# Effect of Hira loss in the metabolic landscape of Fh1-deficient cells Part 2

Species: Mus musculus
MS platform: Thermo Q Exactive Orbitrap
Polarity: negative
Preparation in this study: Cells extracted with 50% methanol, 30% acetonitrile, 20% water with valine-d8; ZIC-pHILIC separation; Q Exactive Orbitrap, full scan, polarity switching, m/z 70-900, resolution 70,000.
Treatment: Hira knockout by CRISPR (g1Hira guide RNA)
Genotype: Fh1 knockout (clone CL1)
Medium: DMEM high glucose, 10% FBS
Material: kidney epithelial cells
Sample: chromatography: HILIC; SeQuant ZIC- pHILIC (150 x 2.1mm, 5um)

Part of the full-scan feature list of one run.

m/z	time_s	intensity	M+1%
91.022	1108	2.5e6	-
101.061	1112	6.5e6	-
115.077	1113	2.4e6	-
162.960	1122	4.9e6	-
228.932	1122	4.1e6	2
166.957	1122	3.4e6	-
188.939	1122	3.2e6	-
122.968	1122	3.1e6	-
184.968	1122	2.1e6	-
294.904	1122	1.7e6	-
334.897	1122	1.6e6	-
91.022	1124	2.4e6	-
101.061	1132	6.5e6	-
91.022	1144	2.4e6	-
101.061	1154	6.7e6	-
101.061	1166	6.4e6	-
101.061	1184	6.7e6	-
115.077	1185	2.3e6	-
91.022	1199	2.5e6	-
91.022	1220	2.4e6	-
169.098	1239	1.7e6	9
91.022	1270	2.4e6	-
166.054	1275	2.3e6	-
101.061	1277	6.7e6	-
101.061	1281	6.9e6	-
93.035	1285	1.7e6	-
91.022	1294	2.5e6	-
93.035	1294	1.7e6	-
166.054	1295	2.5e6	-
101.061	1304	7.1e6	6
166.054	1304	2.5e6	-
91.022	1304	2.5e6	-
166.054	1314	2.6e6	-
101.061	1325	7.0e6	-
166.054	1329	2.7e6	-
91.022	1334	2.4e6	-
101.061	1340	7.2e6	-
91.022	1351	2.5e6	-
166.054	1355	2.8e6	-
115.077	1357	2.7e6	-
93.035	1357	1.7e6	-
101.061	1369	7.1e6	-
93.035	1377	1.7e6	-
91.022	1383	2.5e6	-
93.035	1385	1.7e6	-
101.061	1392	7.4e6	-
91.022	1396	2.5e6	-
93.035	1406	1.7e6	-
166.054	1408	3.0e6	-
91.022	1408	2.4e6	-
166.054	1415	3.2e6	-
101.061	1418	7.6e6	-
93.035	1418	1.8e6	-
166.054	1428	3.2e6	-
91.022	1428	2.6e6	-
91.022	1441	2.5e6	-
101.061	1442	7.7e6	5
166.054	1443	3.4e6	-
93.035	1445	1.7e6	-
93.035	1451	1.8e6	-
166.054	1456	3.3e6	-
93.035	1456	1.8e6	-
91.022	1459	2.5e6	-
166.054	1469	3.5e6	-
91.022	1475	2.4e6	-
101.061	1480	7.6e6	-
93.035	1491	1.8e6	-
